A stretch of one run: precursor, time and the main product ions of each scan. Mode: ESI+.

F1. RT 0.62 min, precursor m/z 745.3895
peak	m/z	RA
1	176.0866	14.5
2	177.0708	15.0
3	194.0988	18.7
4	195.0830	9.3
5	208.1156	18.4
6	209.1003	6.7
7	226.1273	100.0
8	227.1148	16.2
9	244.1391	40.0
10	337.1662	13.3
11	355.1775	52.1
12	356.1787	11.5
13	373.1886	83.2
14	374.1917	18.8

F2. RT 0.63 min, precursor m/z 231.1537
peak	m/z	RA
1	69.0380	7.8
2	70.0334	21.0
3	72.0493	28.3
4	74.0290	13.6
5	84.0137	1.6
6	84.9986	15.1
7	86.0670	100.0
8	87.0710	3.6
9	110.0440	1.5
10	116.0446	41.5
11	117.0480	3.0
12	118.0596	1.6
13	132.0770	5.4
14	169.1126	1.4

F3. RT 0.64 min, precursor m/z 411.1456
peak	m/z	RA
1	70.0343	6.7
2	86.0661	7.6
3	110.0435	8.3
4	116.0450	9.3
5	120.0546	29.4
6	129.0769	5.6
7	136.0507	22.0
8	150.0702	6.3
9	197.1091	5.7
10	213.1064	10.9
11	216.1053	5.2
12	250.0899	5.2
13	282.0949	8.5
14	411.1461	100.0

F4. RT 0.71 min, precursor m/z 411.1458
peak	m/z	RA
1	86.0670	18.4
2	110.0447	45.6
3	116.0452	23.5
4	120.0556	89.6
5	136.0519	60.5
6	147.0542	14.3
7	156.0560	16.6
8	166.0647	22.0
9	169.1138	12.7
10	213.1058	35.5
11	223.1392	19.1
12	248.0825	15.4
13	310.1630	17.7
14	411.1450	100.0

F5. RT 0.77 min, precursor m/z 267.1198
peak	m/z	RA
1	74.0288	13.2
2	86.0669	4.5
3	98.0315	5.6
4	103.0263	5.6
5	120.0553	100.0
6	121.0585	8.2
7	131.0246	4.2
8	136.0394	17.1
9	146.0374	5.6
10	158.0751	4.1
11	166.0652	24.5
12	183.1290	11.5
13	188.0511	6.3
14	211.1265	18.4

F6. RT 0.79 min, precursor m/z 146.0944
peak	m/z	RA
1	84.0145	8.3
2	86.0672	42.6
3	89.0083	7.0
4	90.0173	9.7
5	91.0252	100.0
6	92.0285	9.6
7	115.0283	25.6
8	116.0305	10.4
9	117.0316	79.9
10	118.0390	63.2
11	128.0258	7.5
12	130.0399	10.0
13	143.0490	36.8
14	144.0563	52.6

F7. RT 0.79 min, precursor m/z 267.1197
peak	m/z	RA
1	74.0286	15.9
2	103.0269	6.0
3	119.0226	4.1
4	120.0551	100.0
5	121.0586	7.6
6	131.0241	4.2
7	136.0420	13.2
8	146.0369	6.7
9	158.0739	4.8
10	166.0650	24.5
11	176.0865	3.5
12	183.1293	4.5
13	188.0511	4.4
14	211.1265	5.5

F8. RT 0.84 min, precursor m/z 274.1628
peak	m/z	RA
1	84.0151	25.8
2	86.0668	21.0
3	116.0445	12.3
4	120.0552	9.1
5	129.0779	12.3
6	130.0403	12.4
7	132.0565	40.5
8	132.0768	8.9
9	142.0414	9.6
10	144.0428	100.0
11	157.0537	11.1
12	159.0699	67.8
13	161.0706	22.8
14	170.0387	16.3

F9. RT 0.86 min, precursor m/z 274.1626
peak	m/z	RA
1	84.0149	23.2
2	86.0666	29.7
3	116.0442	11.8
4	129.0770	9.5
5	130.0408	18.5
6	132.0562	41.4
7	142.0415	14.6
8	144.0423	100.0
9	157.0544	15.3
10	159.0701	69.0
11	160.0721	7.7
12	161.0711	23.7
13	170.0388	17.3
14	243.0995	7.7

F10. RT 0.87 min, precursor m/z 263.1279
peak	m/z	RA
1	84.0151	29.2
2	86.0668	100.0
3	120.0553	44.5
4	130.0411	24.7
5	132.0565	57.9
6	132.0771	17.5
7	142.0409	17.0
8	144.0570	69.2
9	146.0362	17.7
10	159.0703	70.4
11	170.0388	28.7
12	183.0926	22.3
13	188.0502	14.8
14	188.0885	14.3

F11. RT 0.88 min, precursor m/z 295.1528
peak	m/z	RA
1	84.0147	15.5
2	86.0670	56.7
3	119.0241	6.3
4	120.0552	100.0
5	121.0591	10.4
6	123.0194	6.8
7	130.0403	4.9
8	136.0518	32.0
9	144.0434	5.0
10	165.0335	18.3
11	166.0649	20.5
12	182.0613	6.6
13	186.0709	5.5
14	231.0966	5.0

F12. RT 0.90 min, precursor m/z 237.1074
peak	m/z	RA
1	91.0255	6.7
2	103.0267	16.4
3	105.0428	16.7
4	115.0281	5.4
5	117.0312	9.0
6	119.0463	4.0
7	120.0553	100.0
8	130.0402	17.3
9	132.0566	72.1
10	133.0598	6.2
11	166.0642	12.2
12	178.0526	6.2
13	190.0669	4.4
14	192.0827	22.9

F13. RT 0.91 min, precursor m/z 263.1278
peak	m/z	RA
1	84.0147	31.1
2	86.0668	100.0
3	104.0250	11.6
4	120.0550	35.8
5	130.0405	19.6
6	132.0560	57.8
7	132.0774	12.8
8	142.0414	17.4
9	144.0575	57.7
10	146.0375	13.8
11	159.0697	75.6
12	160.0731	12.3
13	170.0388	33.5
14	183.0922	16.7

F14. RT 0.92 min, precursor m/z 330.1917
peak	m/z	RA
1	70.0333	24.2
2	84.0147	11.6
3	86.0667	37.9
4	102.0276	9.2
5	110.0443	9.9
6	116.0446	20.0
7	130.0258	8.9
8	142.0993	8.2
9	144.0574	15.8
10	156.0548	8.3
11	159.0692	8.8
12	168.1170	8.8
13	187.1247	8.2
14	217.1010	100.0

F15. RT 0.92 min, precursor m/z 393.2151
peak	m/z	RA
1	116.0450	8.9
2	150.0691	18.1
3	164.0858	25.2
4	194.0984	9.6
5	196.1148	10.0
6	212.1102	23.9
7	216.1063	13.9
8	230.1227	100.0
9	231.1263	10.7
10	294.1685	19.8
11	307.1538	23.6
12	309.1695	53.8
13	355.1775	18.6
14	357.1928	13.4

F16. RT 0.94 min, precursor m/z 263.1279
peak	m/z	RA
1	84.0145	23.8
2	86.0669	100.0
3	104.0254	12.7
4	120.0548	14.9
5	130.0407	25.8
6	132.0561	54.8
7	133.0078	11.1
8	142.0418	17.9
9	144.0577	72.7
10	145.0614	10.6
11	150.0363	13.4
12	159.0700	85.3
13	160.0735	11.1
14	170.0392	30.0

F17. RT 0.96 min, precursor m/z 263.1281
peak	m/z	RA
1	70.0342	10.0
2	84.0142	11.5
3	86.0670	100.0
4	104.0259	12.4
5	110.0445	10.5
6	120.0548	9.6
7	130.0409	20.2
8	132.0563	53.8
9	133.0074	20.2
10	142.0414	15.8
11	144.0578	69.2
12	150.0356	16.2
13	159.0703	65.7
14	170.0397	28.9

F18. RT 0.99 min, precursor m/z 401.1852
peak	m/z	RA
1	95.0319	16.3
2	121.0396	25.4
3	138.0676	81.3
4	150.0690	48.1
5	162.0699	100.0
6	163.0540	48.3
7	177.0711	67.8
8	180.0822	31.4
9	194.0990	60.4
10	245.1136	16.2
11	273.1099	16.7
12	291.1215	57.3
13	309.1324	17.6
14	341.1612	31.9

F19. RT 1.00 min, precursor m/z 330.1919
peak	m/z	RA
1	70.0335	29.0
2	84.0153	8.9
3	86.0667	36.8
4	102.0269	11.5
5	116.0451	15.0
6	142.0625	8.1
7	144.0574	18.0
8	166.1007	8.2
9	173.0717	9.6
10	184.1139	8.5
11	187.0882	12.7
12	187.1254	8.9
13	202.1258	10.5
14	217.1014	100.0

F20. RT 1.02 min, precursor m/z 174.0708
peak	m/z	RA
1	70.0333	1.3
2	103.0262	1.0
3	128.0335	1.3
4	130.0406	89.6
5	131.0483	100.0
6	132.0525	7.8
7	144.0578	9.4
8	145.0642	6.0
9	146.0734	22.5
10	147.0778	1.3
11	158.0620	1.7

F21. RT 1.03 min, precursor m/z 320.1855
peak	m/z	RA
1	84.0507	3.0
2	130.0410	4.4
3	130.0616	8.7
4	131.0486	18.8
5	132.0779	2.4
6	144.0577	14.8
7	145.0622	2.2
8	146.0734	100.0
9	147.0796	8.0
10	154.0428	2.2
11	171.0713	3.8
12	174.0708	75.1
13	175.0742	7.1
14	185.0782	2.4

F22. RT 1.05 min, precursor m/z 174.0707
peak	m/z	RA
1	91.0247	1.1
2	103.0260	1.1
3	129.0439	1.1
4	130.0405	85.0
5	131.0483	100.0
6	132.0517	9.8
7	144.0578	10.9
8	145.0644	3.8
9	146.0735	20.1
10	147.0761	1.5
11	158.0608	2.0

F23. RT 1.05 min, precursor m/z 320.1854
peak	m/z	RA
1	84.0510	2.6
2	120.0552	3.0
3	130.0405	4.4
4	130.0618	6.2
5	131.0483	17.7
6	132.0525	2.4
7	144.0575	13.9
8	146.0372	3.0
9	146.0734	100.0
10	147.0787	8.8
11	171.0708	3.0
12	174.0707	71.3
13	175.0742	6.6
14	188.0508	4.0

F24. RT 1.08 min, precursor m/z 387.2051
peak	m/z	RA
1	134.0725	14.9
2	137.0359	40.1
3	137.0594	21.3
4	138.0426	13.3
5	144.0431	17.4
6	149.0731	26.8
7	162.0692	30.6
8	176.0873	30.4
9	177.0707	100.0
10	194.0988	52.1
11	195.0829	35.4
12	226.1274	66.3
13	227.1106	23.7
14	230.1227	23.9

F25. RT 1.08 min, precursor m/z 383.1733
peak	m/z	RA
1	95.0317	17.8
2	120.0548	12.0
3	137.0365	11.9
4	138.0680	21.7
5	145.0422	12.3
6	149.0735	18.0
7	162.0699	34.9
8	168.0558	16.4
9	176.0868	11.9
10	177.0706	100.0
11	194.0986	22.2
12	195.0826	10.5
13	226.1264	12.3
14	279.1571	20.7

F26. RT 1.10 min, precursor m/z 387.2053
peak	m/z	RA
1	84.0145	16.4
2	135.0562	15.7
3	137.0363	44.1
4	137.0595	22.4
5	144.0426	17.5
6	149.0735	23.6
7	162.0697	37.2
8	176.0866	34.1
9	177.0708	100.0
10	194.0990	54.6
11	195.0828	36.1
12	226.1272	53.8
13	227.1115	20.6
14	230.1219	21.8

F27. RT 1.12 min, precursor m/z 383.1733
peak	m/z	RA
1	95.0320	9.8
2	121.0394	10.2
3	137.0360	9.9
4	137.0591	10.4
5	138.0675	27.5
6	149.0739	15.7
7	162.0698	37.9
8	176.0867	10.1
9	177.0707	100.0
10	178.0740	9.9
11	194.0981	26.0
12	195.0833	11.7
13	226.1273	18.9
14	279.1571	18.5

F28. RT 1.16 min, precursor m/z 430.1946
peak	m/z	RA
1	124.9924	5.0
2	127.0075	12.8
3	177.0706	6.1
4	291.1047	8.9
5	309.1156	72.6
6	310.1194	13.9
7	325.1115	5.7
8	327.1269	100.0
9	328.1294	19.5
10	329.1247	4.9
11	343.1237	6.1
12	368.1925	7.6
13	386.2032	30.4
14	387.2061	6.2

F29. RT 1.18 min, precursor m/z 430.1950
peak	m/z	RA
1	124.9919	5.1
2	127.0073	13.3
3	177.0714	6.1
4	291.1042	8.6
5	309.1157	70.1
6	310.1184	14.3
7	325.1115	6.6
8	327.1271	100.0
9	328.1302	20.5
10	329.1252	6.2
11	343.1215	5.6
12	368.1921	7.0
13	386.2026	29.7
14	387.2048	6.8

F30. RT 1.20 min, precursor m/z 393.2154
peak	m/z	RA
1	150.0689	44.4
2	164.0858	19.7
3	180.0820	15.5
4	182.0981	18.0
5	198.0943	27.5
6	210.0945	13.9
7	212.1109	23.2
8	216.1059	70.5
9	230.1226	100.0
10	307.1537	34.7
11	309.1694	74.8
12	339.1805	19.3
13	355.1765	23.6
14	357.1914	25.8

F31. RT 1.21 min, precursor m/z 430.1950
peak	m/z	RA
1	127.0072	12.5
2	177.0707	9.0
3	226.1262	4.0
4	291.1043	8.3
5	309.1152	67.5
6	310.1187	13.1
7	311.1144	4.3
8	325.1108	8.9
9	327.1269	100.0
10	328.1292	17.7
11	343.1214	5.6
12	368.1922	7.3
13	386.2027	27.0
14	387.2065	6.6

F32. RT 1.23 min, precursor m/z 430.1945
peak	m/z	RA
1	86.0668	5.7
2	127.0075	14.6
3	170.0605	5.7
4	173.1085	5.7
5	177.0706	14.7
6	291.1053	9.2
7	309.1156	72.6
8	310.1177	14.6
9	325.1118	10.3
10	327.1268	100.0
11	328.1294	20.0
12	343.1234	5.7
13	368.1917	7.4
14	386.2028	33.3

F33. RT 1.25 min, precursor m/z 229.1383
peak	m/z	RA
1	69.0388	1.6
2	70.0333	34.3
3	71.0352	1.2
4	72.0493	7.6
5	86.0667	42.3
6	87.0695	1.8
7	116.0447	100.0
8	117.0481	5.1
9	144.0585	1.1
10	161.0489	7.1

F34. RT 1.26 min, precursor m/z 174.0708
peak	m/z	RA
1	70.0335	3.6
2	128.0358	1.8
3	130.0407	89.9
4	130.0708	1.3
5	131.0482	100.0
6	132.0516	8.3
7	144.0573	12.1
8	145.0645	3.7
9	146.0732	21.0
10	147.0757	1.8

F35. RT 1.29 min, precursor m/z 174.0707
peak	m/z	RA
1	70.0334	4.1
2	128.0361	1.2
3	130.0406	87.0
4	130.0722	1.1
5	131.0482	100.0
6	132.0516	7.7
7	144.0578	10.8
8	145.0647	4.3
9	146.0733	19.7
10	147.0763	2.5

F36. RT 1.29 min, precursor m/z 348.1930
peak	m/z	RA
1	70.0338	4.1
2	112.0604	1.9
3	116.0448	15.6
4	120.0543	2.0
5	130.0726	10.4
6	131.0483	5.3
7	144.0574	3.9
8	146.0734	26.4
9	147.0764	2.7
10	157.0865	2.6
11	158.0705	11.9
12	174.0708	18.8
13	175.0986	100.0
14	176.1011	6.2

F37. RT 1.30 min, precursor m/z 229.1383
peak	m/z	RA
1	70.0335	40.3
2	71.0366	1.8
3	72.0488	4.0
4	84.0509	1.8
5	86.0670	50.7
6	87.0707	2.4
7	110.0445	7.1
8	116.0444	100.0
9	117.0479	5.9
10	120.0545	1.5
11	132.0566	1.4
12	144.0580	2.0
13	161.0496	12.0
14	175.0975	1.7

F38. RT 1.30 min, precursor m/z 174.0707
peak	m/z	RA
1	70.0335	3.0
2	103.0264	1.2
3	130.0404	85.7
4	130.0735	1.2
5	131.0482	100.0
6	132.0518	7.1
7	144.0578	10.5
8	145.0646	4.6
9	146.0734	18.8
10	147.0771	1.8

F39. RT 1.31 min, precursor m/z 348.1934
peak	m/z	RA
1	70.0337	5.0
2	86.0668	3.2
3	116.0446	15.2
4	120.0551	2.9
5	130.0727	10.6
6	131.0486	5.6
7	144.0575	5.4
8	146.0735	26.2
9	147.0765	2.2
10	157.0856	2.1
11	158.0704	12.2
12	174.0710	18.6
13	175.0984	100.0
14	176.1008	6.3

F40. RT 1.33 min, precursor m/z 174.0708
peak	m/z	RA
1	70.0334	2.8
2	103.0266	1.0
3	128.0358	1.1
4	129.0439	1.1
5	130.0405	89.6
6	131.0482	100.0
7	132.0518	8.2
8	144.0578	11.0
9	145.0642	4.4
10	146.0732	17.0
11	147.0763	1.7

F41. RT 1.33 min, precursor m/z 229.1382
peak	m/z	RA
1	70.0334	37.3
2	72.0499	3.6
3	83.0308	2.3
4	86.0670	46.6
5	110.0450	15.2
6	116.0446	100.0
7	117.0468	4.2
8	120.0551	4.7
9	130.0403	2.6
10	130.0606	3.1
11	144.0568	3.9
12	156.0560	4.3
13	159.0687	2.8
14	161.0487	8.8

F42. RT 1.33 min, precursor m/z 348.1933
peak	m/z	RA
1	70.0339	5.5
2	86.0669	11.5
3	116.0445	17.4
4	120.0546	6.5
5	130.0725	11.4
6	131.0476	5.0
7	144.0564	12.0
8	146.0732	29.5
9	147.0762	3.2
10	158.0701	13.1
11	174.0712	17.9
12	175.0984	100.0
13	176.1014	4.8
14	185.0789	3.1

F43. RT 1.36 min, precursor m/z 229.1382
peak	m/z	RA
1	70.0336	34.1
2	72.0490	4.9
3	86.0669	53.3
4	110.0449	26.3
5	111.0480	3.3
6	116.0447	100.0
7	117.0334	3.7
8	120.0561	5.5
9	130.0605	3.9
10	132.0570	6.6
11	144.0571	3.3
12	159.0701	4.9
13	161.0497	5.0
14	185.0875	5.4

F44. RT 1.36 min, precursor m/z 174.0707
peak	m/z	RA
1	70.0342	2.8
2	103.0261	2.1
3	115.0278	1.3
4	128.0381	1.1
5	130.0406	87.4
6	130.0743	1.2
7	131.0482	100.0
8	132.0520	7.2
9	144.0575	9.6
10	145.0650	5.1
11	146.0380	1.1
12	146.0731	16.7
13	147.0758	1.9
14	172.0537	1.1

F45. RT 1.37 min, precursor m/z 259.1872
peak	m/z	RA
1	70.0335	41.1
2	84.0507	16.5
3	100.0479	31.5
4	110.0442	15.5
5	116.0446	32.3
6	120.0554	10.5
7	128.0458	100.0
8	129.0491	8.4
9	132.0569	12.0
10	144.0578	8.7
11	146.0369	29.6
12	159.0696	9.2
13	170.0394	9.7
14	188.0513	30.2

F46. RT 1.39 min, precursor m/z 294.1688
peak	m/z	RA
1	91.0252	10.0
2	119.0235	11.4
3	132.0565	5.8
4	136.0517	51.4
5	137.0552	5.3
6	144.0575	7.2
7	146.0371	26.6
8	159.0701	8.6
9	188.0514	49.2
10	189.0551	5.8
11	221.1480	100.0
12	222.1513	12.6
13	250.1762	12.9
14	294.1687	35.6

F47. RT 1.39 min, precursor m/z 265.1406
peak	m/z	RA
1	93.0414	1.5
2	103.0269	11.3
3	104.0277	1.3
4	120.0552	100.0
5	121.0584	7.7
6	143.0489	1.3
7	144.0579	4.5
8	156.0587	1.2
9	157.0646	4.3
10	158.0746	28.3
11	159.0767	2.7
12	171.0715	2.4
13	172.0783	1.4
14	189.0539	1.3

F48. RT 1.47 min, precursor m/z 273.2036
peak	m/z	RA
1	70.0335	7.4
2	84.0509	55.7
3	86.0666	5.8
4	96.0524	11.9
5	98.0684	45.7
6	114.0652	22.6
7	128.0454	14.5
8	130.0615	16.6
9	142.0629	100.0
10	143.0661	6.2
11	144.0433	8.3
12	146.0372	11.7
13	159.0909	9.4
14	188.0509	19.7

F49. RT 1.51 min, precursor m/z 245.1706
peak	m/z	RA
1	69.0380	8.4
2	84.0507	2.0
3	84.9989	38.7
4	86.0670	100.0
5	87.0704	3.3
6	110.0442	1.6
7	130.0398	1.6
8	131.0484	4.4
9	132.0771	3.3
10	144.0784	3.3
11	146.0734	10.1
12	147.0770	1.4
13	174.0703	2.8
14	187.0766	3.4

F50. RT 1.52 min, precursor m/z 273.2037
peak	m/z	RA
1	84.0509	35.7
2	86.0667	8.5
3	98.0686	28.0
4	118.0400	11.7
5	128.0460	7.5
6	130.0408	7.2
7	130.0624	10.9
8	132.0567	12.5
9	142.0625	39.9
10	144.0566	36.1
11	146.0370	72.9
12	159.0697	11.4
13	170.0390	12.3
14	188.0513	100.0

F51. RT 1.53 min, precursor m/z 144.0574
peak	m/z	RA
1	77.0080	11.4
2	89.0099	7.6
3	91.0254	9.6
4	95.0213	6.9
5	103.0264	10.7
6	105.0171	7.3
7	115.0283	35.7
8	116.0334	13.0
9	117.0326	18.8
10	127.0290	13.5
11	128.0253	23.8
12	129.0284	8.8
13	142.0426	11.6
14	144.0570	100.0

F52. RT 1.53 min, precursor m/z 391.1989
peak	m/z	RA
1	116.0445	10.3
2	120.0547	10.2
3	159.0695	8.4
4	160.0541	89.8
5	161.0579	11.2
6	164.0859	12.0
7	184.0712	31.7
8	192.0285	12.6
9	212.1112	17.8
10	230.1226	100.0
11	231.1253	11.4
12	307.1536	36.7
13	345.1642	10.3
14	355.1771	28.2

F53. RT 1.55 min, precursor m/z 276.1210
peak	m/z	RA
1	118.0398	8.6
2	130.0408	6.5
3	132.0560	9.1
4	144.0576	59.7
5	145.0611	7.4
6	146.0370	65.8
7	147.0394	5.6
8	154.0439	6.0
9	159.0702	14.1
10	170.0388	10.1
11	171.0702	6.1
12	188.0512	100.0
13	189.0542	9.0
14	205.0788	5.1

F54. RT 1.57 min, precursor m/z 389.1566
peak	m/z	RA
1	160.0538	11.2
2	174.0168	36.5
3	175.0199	4.4
4	184.0707	29.3
5	230.1225	14.5
6	235.0944	63.2
7	236.1008	26.5
8	237.1048	4.2
9	268.0765	100.0
10	269.0794	15.6
11	270.0749	4.2
12	307.1536	4.7
13	345.1648	20.2
14	355.1783	3.8

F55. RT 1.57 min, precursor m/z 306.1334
peak	m/z	RA
1	74.0292	3.1
2	118.0399	2.9
3	120.0550	2.6
4	130.0407	6.2
5	132.0564	5.9
6	144.0577	13.1
7	146.0374	40.8
8	147.0403	3.7
9	159.0700	9.3
10	170.0397	5.2
11	188.0512	100.0
12	189.0551	9.1
13	202.0257	5.3
14	205.0790	8.2

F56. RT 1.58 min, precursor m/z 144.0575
peak	m/z	RA
1	77.0080	7.8
2	89.0100	12.8
3	91.0245	12.6
4	103.0270	17.3
5	105.0172	9.9
6	115.0280	37.7
7	116.0273	9.2
8	117.0340	15.5
9	127.0293	14.8
10	128.0255	22.8
11	130.0405	67.1
12	131.0480	37.5
13	142.0419	16.0
14	144.0573	100.0

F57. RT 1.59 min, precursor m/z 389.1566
peak	m/z	RA
1	174.0170	43.7
2	175.0202	5.3
3	184.0709	26.7
4	230.1227	4.8
5	234.0868	5.8
6	235.0948	75.8
7	236.1013	31.7
8	237.1048	4.6
9	268.0767	100.0
10	269.0794	16.7
11	270.0750	4.9
12	284.0734	3.7
13	345.1649	19.3
14	346.1672	3.5

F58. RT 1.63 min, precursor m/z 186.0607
peak	m/z	RA
1	95.0324	8.6
2	102.0272	2.2
3	130.0406	4.0
4	131.0475	4.2
5	132.9857	6.5
6	140.0602	20.2
7	144.0212	2.2
8	144.0571	5.0
9	162.0329	3.7
10	169.0548	5.3
11	173.0089	7.4
12	174.0164	100.0
13	175.0209	10.2
14	176.0141	2.9

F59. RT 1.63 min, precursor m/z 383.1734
peak	m/z	RA
1	138.0672	10.5
2	144.0577	15.7
3	156.0588	15.4
4	157.0663	20.2
5	158.0733	10.5
6	162.0698	8.1
7	177.0707	28.4
8	188.0336	8.7
9	254.0601	10.2
10	282.0928	45.3
11	283.0952	5.4
12	298.0887	100.0
13	299.0919	11.4
14	326.0853	16.6

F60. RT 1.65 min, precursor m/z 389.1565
peak	m/z	RA
1	144.0574	26.6
2	174.0167	41.0
3	175.0193	4.8
4	184.0708	26.7
5	230.1216	7.9
6	234.0865	5.3
7	235.0944	73.0
8	236.1008	28.9
9	268.0763	100.0
10	269.0794	16.2
11	270.0743	4.8
12	300.0872	4.4
13	327.1525	6.1
14	345.1641	20.6

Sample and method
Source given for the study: Several mushrooms species
Mass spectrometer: impact HD
Study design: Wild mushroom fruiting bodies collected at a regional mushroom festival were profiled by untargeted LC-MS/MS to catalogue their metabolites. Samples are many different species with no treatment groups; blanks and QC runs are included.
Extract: methanol
Material: mushroom fruiting body tissue
Setting: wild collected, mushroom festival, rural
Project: Mount Pisgah Mushrooms 2019 Samples
Tags: Mushrooms, Mount Pisgah
